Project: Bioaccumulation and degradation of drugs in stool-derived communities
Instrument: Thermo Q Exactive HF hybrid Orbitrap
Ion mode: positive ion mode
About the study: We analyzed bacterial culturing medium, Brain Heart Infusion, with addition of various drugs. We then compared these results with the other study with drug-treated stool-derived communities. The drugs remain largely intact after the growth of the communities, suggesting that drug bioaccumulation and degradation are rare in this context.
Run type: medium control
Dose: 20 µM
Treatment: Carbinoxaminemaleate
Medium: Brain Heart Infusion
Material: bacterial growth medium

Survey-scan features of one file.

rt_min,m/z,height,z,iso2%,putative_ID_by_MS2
0.34,214.090,1.1e8,1,4,
0.34,146.980,9.4e7,1,-,
0.34,113.964,3.1e7,1,2,
0.34,103.956,1.6e7,-,-,
0.34,121.966,1.4e7,-,-,
0.34,97.969,1.4e7,1,-,
0.34,145.986,8.6e6,1,40,
0.34,84.081,8.2e6,-,-,
0.34,105.954,6.9e6,-,-,
0.34,123.965,6.2e6,-,-,
0.34,287.889,3.3e7,1,8,
0.34,159.969,2.5e7,1,5,
0.34,305.899,1.6e7,1,9,
0.34,118.086,8.8e6,-,-,
0.35,182.985,1.2e8,1,14,
0.35,328.915,2.3e7,1,12,
0.35,163.133,9.7e6,1,-,
0.35,186.981,6.9e6,-,-,
0.36,180.990,7.4e6,1,11,
0.36,139.988,5.9e6,-,-,
0.37,385.245,1.9e7,1,9,C19H37N4S2+
0.40,459.240,6.7e6,1,-,
0.40,211.087,4.9e6,-,-,C13H11N2O+
0.40,431.209,7.3e6,1,-,
0.41,432.238,1.1e8,1,4,
0.41,415.212,4.7e7,1,-,
0.41,137.107,2.0e7,-,-,C8H13N2+
0.41,362.290,1.0e7,-,-,
0.41,390.321,9.1e6,1,-,
0.41,199.113,8.4e6,-,-,
0.41,437.193,7.1e6,-,-,
0.41,327.253,5.9e6,-,-,
0.42,460.270,8.5e6,-,-,
0.42,109.076,8.5e7,1,-,C6H9N2+
0.42,98.512,2.1e7,-,-,
0.42,123.092,1.8e7,1,-,C7H11N2+
0.42,138.995,1.1e7,1,-,
0.42,461.295,9.8e6,1,-,
0.43,211.144,9.8e7,1,1,
0.43,110.020,3.6e7,-,-,
0.43,121.068,2.3e7,1,5,C5H13OS+
0.43,328.915,2.2e7,1,12,
0.43,352.095,1.4e7,1,-,
0.43,287.889,1.3e7,1,11,
0.43,102.128,1.0e7,1,-,C6H16N+
0.43,111.092,8.3e6,1,-,
0.43,60.045,7.3e6,-,-,
0.43,265.097,6.8e6,1,-,
0.43,167.118,6.4e6,1,-,
0.43,84.081,6.2e6,-,-,
0.43,180.102,5.8e6,1,-,
0.43,154.990,5.8e6,-,-,
0.43,305.899,5.5e6,1,16,
0.44,245.128,8.4e7,1,1,
0.44,197.129,4.9e7,1,-,
0.44,105.037,1.2e7,1,5,
0.44,345.053,9.1e6,1,-,
0.44,229.101,2.6e7,1,3,C10H17N2O2S+
0.44,156.102,8.2e6,1,-,C8H14NO2+
0.44,144.048,7.5e6,1,-,
0.44,284.139,5.5e6,-,-,
0.45,152.071,1.1e7,1,-,C8H10NO2+
0.45,329.025,5.0e6,-,-,
0.45,153.102,1.3e7,1,-,C8H13N2O+
0.45,165.102,1.2e7,1,-,C9H13N2O+
0.46,338.080,6.5e6,1,-,
0.47,132.102,1.5e7,-,-,C6H14NO2+
0.47,142.086,1.1e7,1,-,
0.47,96.045,6.8e6,1,-,
0.49,105.037,5.7e6,-,-,
0.50,197.001,5.0e6,-,-,
0.51,125.071,5.2e6,-,-,C6H9N2O+
0.52,93.037,1.8e7,1,4,
0.52,241.155,1.1e7,1,-,C12H21N2O3+
0.52,202.144,9.2e6,1,-,C10H20NO3+
0.52,141.959,1.5e7,-,-,
0.52,98.512,7.2e6,-,-,
0.52,114.055,5.5e6,-,-,C5H8NO2+
0.53,139.087,3.5e7,1,-,C7H11N2O+
0.53,195.113,1.3e7,1,-,C10H15N2O2+
0.53,227.139,8.5e6,1,-,C11H19N2O3+
0.53,79.022,2.7e7,-,-,
0.53,86.060,2.1e7,1,-,
0.53,110.020,1.3e7,-,-,
0.53,181.097,5.5e6,1,-,C9H13N2O2+
0.54,430.201,1.3e7,1,5,C19H32N3O6S+
0.55,81.017,1.7e7,-,-,
0.55,114.055,8.8e6,1,-,C5H8NO2+
0.55,118.086,8.1e6,-,-,
0.55,384.213,5.4e6,-,-,C18H30N3O6+
0.55,100.076,1.1e8,1,-,
0.55,219.973,5.4e7,1,4,
0.55,178.946,1.8e7,-,-,
0.55,261.123,1.4e7,1,-,cyclo(tyrosyl-prolyl); C14H16N2O3 [M+H]+
0.55,117.006,5.9e6,-,-,
0.55,128.514,4.9e6,-,-,
0.56,126.494,5.9e6,-,-,
0.57,135.499,6.6e6,-,-,
0.57,287.197,6.4e6,-,-,
0.57,79.022,4.7e9,1,7,
0.57,252.123,6.2e6,-,-,C13H18NO4+
0.58,256.960,7.0e7,1,9,
0.60,79.022,5.6e9,1,6,
0.60,144.988,2.5e7,-,-,
0.60,101.003,5.6e6,-,-,
0.61,79.022,5.7e9,1,-,
0.61,157.035,8.5e8,1,9,C4H13O2S2+
0.61,80.021,5.5e7,1,20,
0.61,63.998,2.8e7,-,-,
0.61,62.019,5.0e6,-,-,
0.61,61.011,2.5e7,-,-,
0.61,158.035,1.4e7,-,-,
0.62,80.025,1.4e8,1,7,
0.62,80.021,5.1e7,-,-,
0.63,120.048,1.1e7,-,-,
0.64,123.055,1.0e8,1,-,Nicotinamide; C6H6N2O [M+H]+
0.64,79.009,3.1e7,-,-,
0.65,79.035,3.1e7,-,-,
0.65,79.025,2.5e7,-,-,
0.66,110.060,3.7e7,1,-,C6H8NO+
0.66,273.950,5.4e6,-,-,
0.67,261.123,1.8e7,1,-,cyclo(tyrosyl-prolyl); C14H16N2O3 [M+H]+
0.69,79.022,2.7e9,-,-,
0.69,219.973,4.3e7,-,-,
0.69,126.055,8.9e6,1,-,C6H8NO2+
0.69,183.113,7.2e6,-,-,C9H15N2O2+
0.69,169.097,7.2e6,1,-,C8H13N2O2+
0.69,218.139,6.6e6,-,-,C10H20NO4+
0.69,167.082,5.9e6,-,-,C8H11N2O2+
0.69,199.108,9.0e6,1,-,
0.70,86.060,8.1e6,-,-,
0.71,81.017,8.0e7,-,-,
0.72,146.081,2.4e7,1,-,C6H12NO3+
0.72,79.022,9.9e8,-,-,
0.72,86.060,3.0e7,1,-,
0.72,155.082,7.1e6,1,-,
0.74,102.128,9.0e6,-,-,C6H16N+
0.74,193.170,8.7e6,1,-,C12H21N2+
0.76,144.982,6.8e6,-,-,
0.77,79.022,5.0e8,1,-,
0.77,80.025,1.3e7,-,-,
0.77,182.129,5.9e6,-,-,
0.78,182.985,3.1e7,-,-,
0.78,179.154,1.4e7,1,-,
0.78,314.207,1.1e7,1,-,
0.78,98.060,6.7e6,1,-,
0.79,80.025,7.8e6,-,-,
0.79,110.020,5.5e6,-,-,
0.80,140.071,9.6e6,-,-,C7H10NO2+
0.80,213.139,7.9e6,1,-,C14H17N2+
0.80,185.097,5.1e6,1,-,
0.82,141.959,8.5e6,-,-,
0.82,165.139,2.5e7,1,-,C10H17N2+
0.82,191.154,9.7e6,1,-,C12H19N2+
0.83,291.126,1.8e9,1,32,carbinoxamine; C16H19ClN2O [M+H]+
0.83,202.042,8.0e7,1,31,
0.83,167.073,2.8e7,1,-,
0.83,293.115,1.3e7,-,-,
0.83,73.280,6.3e6,-,-,
0.85,79.022,1.3e8,-,-,
0.85,199.123,1.1e7,1,-,C13H15N2+
0.85,102.128,9.6e6,-,-,C6H16N+
0.85,157.097,5.8e6,-,-,C7H13N2O2+
0.86,250.116,8.6e6,1,-,
0.87,298.097,8.6e7,1,5,5'-methylthioadenosine; C11H15N5O3S [M+H]+
0.87,228.134,5.8e7,1,1,C10H18N3O3+
0.87,211.108,1.1e7,1,-,C10H15N2O3+
0.87,185.092,4.9e6,-,-,
0.88,151.123,3.2e7,1,-,C9H15N2+
0.88,213.123,5.6e6,-,-,
0.89,291.032,5.2e6,1,33,
0.90,79.022,8.4e7,-,-,
0.90,90.092,6.5e6,-,-,
0.91,291.133,2.2e7,-,-,
0.91,72.781,1.6e7,-,-,
0.91,72.782,1.3e7,-,-,
0.91,146.067,9.4e6,-,-,
0.92,291.141,1.1e7,-,-,
0.92,185.107,8.7e6,1,-,C12H13N2+
0.92,243.134,8.1e6,-,-,C11H19N2O4+
0.92,262.119,5.2e6,-,-,C13H16N3O3+
0.92,61.040,5.2e6,-,-,
0.92,88.112,5.1e6,-,-,
0.94,186.076,6.0e6,1,-,C8H12NO4+
0.96,220.118,6.3e7,1,1,pantothenic acid; C9H17NO5 [M+H]+
0.96,257.165,1.4e7,1,-,
0.96,242.100,6.6e6,1,-,
0.96,183.092,5.0e6,-,-,
0.98,79.022,8.1e7,-,-,
0.99,242.150,7.2e7,1,1,
0.99,199.108,3.8e7,1,-,C9H15N2O3+
1.00,264.132,1.4e7,1,-,
1.00,225.123,1.4e7,1,-,C11H17N2O3+
1.00,175.108,1.3e7,1,-,
1.00,255.006,5.5e6,1,11,
1.01,411.260,2.4e7,1,3,C20H35N4O5+
1.01,132.102,2.3e7,1,-,C6H14NO2+
1.01,330.203,1.1e7,1,-,C15H28N3O5+
1.01,86.097,6.5e6,-,-,
1.02,124.087,8.1e6,-,-,C6H10N3+
